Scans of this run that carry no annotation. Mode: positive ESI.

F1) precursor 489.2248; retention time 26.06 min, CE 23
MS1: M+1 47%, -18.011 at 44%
      M/Z    I(rel)
  489.225       100
  443.692         8
  174.093         8
  371.389         7

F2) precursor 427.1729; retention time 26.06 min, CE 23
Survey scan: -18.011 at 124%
      M/Z    I(rel)
  427.172       100
  316.936        22
  117.243        19
  243.595        19
  114.033        18
  141.808        18
  402.572        17
  101.608        16
  134.590        16

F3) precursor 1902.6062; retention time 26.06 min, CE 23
      M/Z    I(rel)
 1678.819       100
 1404.164        93
  876.473        86
 1480.456        85
  663.494        85
  698.760        80
 1354.206        80
  640.365        78
  201.796        78

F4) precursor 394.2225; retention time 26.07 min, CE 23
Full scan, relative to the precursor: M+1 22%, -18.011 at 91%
      M/Z    I(rel)
  177.300       100
  316.470        97
  131.190        93
   97.596        86
  309.432        86
   75.386        85
   57.807        83
   57.026        80
  103.321        78

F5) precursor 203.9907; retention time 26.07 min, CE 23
      M/Z    I(rel)
  203.991       100
  202.066        22
   88.979        14
  104.864        13
  201.118        12
  117.084        11

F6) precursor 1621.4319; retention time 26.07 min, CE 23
      M/Z    I(rel)
  388.940       100
 1318.049        88
 1082.668        79
  677.780        73
  431.791        71
  687.973        69
  177.522        67
  990.774        67
  150.669        67
  154.937        65
  152.323        63
  548.952        63

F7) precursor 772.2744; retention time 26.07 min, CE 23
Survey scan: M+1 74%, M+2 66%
      M/Z    I(rel)
  374.074       100
  295.103        93
  127.071        88
  338.787        88
  239.096        86
  710.473        80
  433.688        79
  198.787        76
  142.181        75
   85.984        73
  170.091        73
  382.090        70
  184.117        69
  239.217        68

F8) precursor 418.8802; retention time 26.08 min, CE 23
      M/Z    I(rel)
   87.935       100
  252.993        97
  336.069        91
  359.095        87

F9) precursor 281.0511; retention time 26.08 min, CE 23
      M/Z    I(rel)
  281.051       100
  202.065        74
   91.062        46
   73.913        41
   67.086        40

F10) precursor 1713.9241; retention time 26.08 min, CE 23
      M/Z    I(rel)
  331.328       100
 1204.026        99
 1008.168        77
  152.062        77
  159.414        76
  696.837        76
  696.925        75
  152.955        71
  151.413        67

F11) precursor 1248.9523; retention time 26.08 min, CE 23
      M/Z    I(rel)
  263.300       100
  789.716        98
  580.395        89
  143.087        82
  255.112        78

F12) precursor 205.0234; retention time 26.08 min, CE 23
      M/Z    I(rel)
  205.023       100
   88.978        15
  184.990         8

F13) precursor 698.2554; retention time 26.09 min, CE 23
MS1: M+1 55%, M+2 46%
      M/Z    I(rel)
  295.103       100
  369.121        76
  239.096        52
   88.978        36
   96.910        35
  304.956        34

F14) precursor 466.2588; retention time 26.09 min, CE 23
      M/Z    I(rel)
  134.001       100
  243.187        86
  134.080        85
   75.015        82
   81.112        82
  256.924        82

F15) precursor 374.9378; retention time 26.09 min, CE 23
      M/Z    I(rel)
  293.278       100
  240.152        98
  166.123        97
   63.897        95

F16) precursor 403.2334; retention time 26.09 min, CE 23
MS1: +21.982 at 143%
      M/Z    I(rel)
  265.955       100
  205.024        84
  130.101        76
  194.866        75

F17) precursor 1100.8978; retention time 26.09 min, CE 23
      M/Z    I(rel)
  190.991       100
  330.185        93
  795.736        88
  554.619        85
  312.884        78
  262.000        77
  509.695        76
  159.161        75
  263.833        75
  327.823        73
  447.713        71
  255.916        69
  202.883        68

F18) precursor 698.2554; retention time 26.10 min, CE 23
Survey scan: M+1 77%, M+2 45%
      M/Z    I(rel)
  137.908       100
  435.214        98
  213.212        93
   89.032        83
  537.326        83
  368.854        81
  256.974        80
  452.543        80

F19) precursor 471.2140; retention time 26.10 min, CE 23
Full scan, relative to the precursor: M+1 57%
      M/Z    I(rel)
  471.214       100
  157.841        25
  430.989        22
  179.857        22
  230.082        20
   54.055        20
  145.167        19
  123.836        18

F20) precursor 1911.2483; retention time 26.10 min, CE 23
      M/Z    I(rel)
  353.196       100
  155.968        96
  335.202        95
  156.416        94
 1755.309        88
 1467.781        84
  441.333        82
  756.679        82
  214.429        79
  595.675        79
  323.715        77

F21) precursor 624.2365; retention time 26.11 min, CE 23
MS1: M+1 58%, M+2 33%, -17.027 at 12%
      M/Z    I(rel)
  239.096       100
  281.711        83
   76.989        73
  474.114        72
  407.125        70
  423.701        70
  467.187        69

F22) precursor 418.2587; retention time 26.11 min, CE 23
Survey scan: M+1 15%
      M/Z    I(rel)
  111.347       100
   80.833        98
   86.228        95
  161.560        94
  115.626        93
  253.600        89
  172.111        88
   89.897        85
   59.908        83
   66.740        83
  101.461        81
  110.169        79
   74.708        78

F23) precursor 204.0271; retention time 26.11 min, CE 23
      M/Z    I(rel)
  204.027       100
  133.882        16
   66.008        14
   81.047        14
   51.025        13

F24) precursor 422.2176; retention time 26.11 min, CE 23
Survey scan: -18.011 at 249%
      M/Z    I(rel)
  110.072       100
  354.942        83
  361.928        79
  222.173        71
   54.937        64

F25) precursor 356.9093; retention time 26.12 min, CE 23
      M/Z    I(rel)
  215.270       100
  169.051        94
  283.201        94
  242.076        90

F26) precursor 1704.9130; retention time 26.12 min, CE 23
      M/Z    I(rel)
  202.089       100
  879.456        67
  174.281        66
  398.416        65
 1276.953        65
  271.902        60
 1090.986        57
  320.336        57
  207.379        53
  222.366        52

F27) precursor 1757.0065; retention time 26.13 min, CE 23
      M/Z    I(rel)
  647.048       100
  166.720       100
 1723.692        94
  828.683        91
  158.764        89
  219.754        85
  463.265        83
  289.495        80
  269.583        80
  256.216        80

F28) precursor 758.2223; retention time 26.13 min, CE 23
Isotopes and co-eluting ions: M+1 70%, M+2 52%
      M/Z    I(rel)
  299.061       100
  429.089        55
  503.108        46
  355.070        41
  415.037        38
  359.029        34
  281.051        22
  239.095        19
  341.019        13
  221.084        12
  149.045        11
  225.044        10
  295.103         8
  167.055         8

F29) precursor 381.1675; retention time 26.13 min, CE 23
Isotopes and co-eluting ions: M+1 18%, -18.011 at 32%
      M/Z    I(rel)
  381.167       100
  297.897         8
   88.978         7
  163.045         7
  178.180         7
  281.714         6
  272.892         6

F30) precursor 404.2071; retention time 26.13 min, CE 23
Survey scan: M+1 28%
      M/Z    I(rel)
  333.179       100
  104.040        99
  182.075        91
  243.742        88
  347.006        87
  186.147        86
  336.680        81
   74.036        78

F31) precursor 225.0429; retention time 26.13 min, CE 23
      M/Z    I(rel)
  225.043       100
  182.122        44
   74.989        40
   74.013        39
  125.920        39
   55.050        38
  146.150        37

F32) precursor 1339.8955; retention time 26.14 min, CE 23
      M/Z    I(rel)
  202.089       100
  209.075        71
  808.773        71
 1178.721        66
  254.193        64
  214.837        61
  295.964        57

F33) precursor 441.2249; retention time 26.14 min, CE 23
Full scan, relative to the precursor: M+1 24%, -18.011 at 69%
      M/Z    I(rel)
  441.225       100
  104.143         5
   64.079         4
   92.958         4

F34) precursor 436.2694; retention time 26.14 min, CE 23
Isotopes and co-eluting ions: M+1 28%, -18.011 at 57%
      M/Z    I(rel)
  428.206       100
  420.097        90
  274.258        87
  405.870        87
  308.178        82
  309.968        81

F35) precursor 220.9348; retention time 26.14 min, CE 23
      M/Z    I(rel)
   90.977       100
  102.112        18
  125.938        18
  131.090        17
  119.999        16
   87.010        16
  154.120        15

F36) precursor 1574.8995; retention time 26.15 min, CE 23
      M/Z    I(rel)
  896.888       100
  331.475        90
  988.380        82
  316.481        79
  185.038        74

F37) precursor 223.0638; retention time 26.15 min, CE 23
      M/Z    I(rel)
  223.064       100
   50.032        14
   91.104        13
   51.033        11

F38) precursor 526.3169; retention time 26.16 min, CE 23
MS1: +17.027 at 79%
      M/Z    I(rel)
  519.477       100
  178.220        99
  297.135        97
  259.957        94
  271.882        89
  178.847        88

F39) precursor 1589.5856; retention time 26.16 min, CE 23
      M/Z    I(rel)
 1073.471       100
 1041.493        91
  627.346        88
  272.960        80
  211.848        79
  551.806        78
  219.367        77
  160.876        77
  228.455        73
  168.470        72

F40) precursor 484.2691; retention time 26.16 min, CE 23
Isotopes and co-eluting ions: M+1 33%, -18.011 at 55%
      M/Z    I(rel)
  484.275       100
  105.902        37
  320.385        34
  158.895        34
   86.104        32
  215.034        30

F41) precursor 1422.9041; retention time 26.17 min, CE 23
      M/Z    I(rel)
  528.087       100
  582.975        80
 1136.273        72
  366.390        69
  370.933        64
  484.962        62
  506.697        62

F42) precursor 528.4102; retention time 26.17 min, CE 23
      M/Z    I(rel)
  177.380       100
  102.145        98
  208.497        95
  407.322        92
  111.346        90
  211.775        90
  263.437        87
  220.348        86
  125.171        79

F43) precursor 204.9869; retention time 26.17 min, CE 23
      M/Z    I(rel)
  204.987       100
   88.978        12
   59.910         8

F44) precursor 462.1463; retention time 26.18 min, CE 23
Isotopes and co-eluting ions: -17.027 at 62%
      M/Z    I(rel)
   62.095       100
  119.227        99
  229.418        91
  155.381        91
   85.059        78
  143.455        78
  425.874        77
  100.509        77
  137.520        74

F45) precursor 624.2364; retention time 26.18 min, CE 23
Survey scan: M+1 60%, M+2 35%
      M/Z    I(rel)
  124.020       100
  394.219        72
  614.901        66
   80.884        66
  244.747        62

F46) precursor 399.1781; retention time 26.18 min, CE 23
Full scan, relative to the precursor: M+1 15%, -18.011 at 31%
      M/Z    I(rel)
  399.178       100
  273.091         3
  275.137         3
  312.222         2
  114.997         2
   50.971         2
  364.842         2
   69.964         2
  219.276         2

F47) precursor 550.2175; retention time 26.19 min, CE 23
      M/Z    I(rel)
  540.779       100
  359.382        92
  545.730        87
  548.445        80
  339.257        80
  104.970        76
  115.906        73

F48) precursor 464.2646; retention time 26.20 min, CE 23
      M/Z    I(rel)
  425.869       100
  180.204        97
  447.930        89
  351.396        86
  397.681        83
   55.972        83
  364.349        80
   82.055        80
  303.776        76

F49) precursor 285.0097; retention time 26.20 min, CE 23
      M/Z    I(rel)
  197.455       100
  115.388        99
   99.426        97
   87.190        96
  244.029        93
   65.131        91
   57.883        91
   83.258        89
   94.673        88
   58.754        85
  167.720        84
   50.221        80

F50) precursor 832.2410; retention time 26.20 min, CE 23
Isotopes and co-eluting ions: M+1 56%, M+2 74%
      M/Z    I(rel)
  355.070       100
  299.063        29
  429.090        19
  221.084        19
  359.030        13
  281.051        13
  304.726        10
  248.867        10
  248.198        10
  616.495        10
  503.109         9
  501.384         9
  778.508         8
  112.075         8

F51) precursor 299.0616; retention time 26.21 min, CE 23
      M/Z    I(rel)
  299.062       100
  225.127        72
  126.158        70

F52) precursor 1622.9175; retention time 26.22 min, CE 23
      M/Z    I(rel)
 1201.652       100
  595.491        91
  323.862        87
  903.986        87
  398.352        87
  459.117        86
  876.841        86
  413.678        85
  330.874        85
 1398.844        84
  242.126        79
  308.532        72

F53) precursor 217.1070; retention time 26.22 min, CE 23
      M/Z    I(rel)
  217.106       100
  155.070        42
  206.200        23
  203.048        23
   50.074        22

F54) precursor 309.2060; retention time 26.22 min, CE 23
      M/Z    I(rel)
  243.766       100
  109.871        95
  227.974        95
  173.008        91
   79.030        91
  162.178        85
   97.052        83

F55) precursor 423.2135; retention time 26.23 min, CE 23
      M/Z    I(rel)
  423.215       100
  203.086        33
  183.984         8
  317.700         7
   82.036         7
   82.964         7

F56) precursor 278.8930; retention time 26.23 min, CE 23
      M/Z    I(rel)
  203.252       100
  115.865        88
  210.164        84

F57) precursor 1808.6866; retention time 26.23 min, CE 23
      M/Z    I(rel)
  202.089       100
 1429.351        67
  728.629        63
  157.655        61
  673.276        61
  270.649        60
  180.094        59
  168.606        59
 1117.444        58
 1292.438        58
  283.752        58
  186.997        57
  314.660        55
  305.741        55

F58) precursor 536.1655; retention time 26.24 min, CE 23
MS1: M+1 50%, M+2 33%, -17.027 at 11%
      M/Z    I(rel)
  299.062       100
  440.865        29
  187.146        29
  276.903        29
  281.051        28
   62.050        25

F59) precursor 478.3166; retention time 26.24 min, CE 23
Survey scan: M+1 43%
      M/Z    I(rel)
  126.017       100
   87.890        93
  314.091        88
  300.054        84
  132.887        81
   81.940        75

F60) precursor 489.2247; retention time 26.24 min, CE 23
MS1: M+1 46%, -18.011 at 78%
      M/Z    I(rel)
  489.225       100
  162.054         7
  262.916         7
   88.978         6
  208.127         6

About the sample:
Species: Homo sapiens
Mass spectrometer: Thermo Orbitrap Exploris 240
Sample: time: 24 hours post infection; strain: HFF-hTERT fibroblasts; material: cultured fibroblast cells; treatment: mock infection; chromatography: Reversed phase; Phenomenex Kinetex C18 (100 x 2.1mm,2.6um); sample source: Primary human fibroblast cells (HFF)
Project: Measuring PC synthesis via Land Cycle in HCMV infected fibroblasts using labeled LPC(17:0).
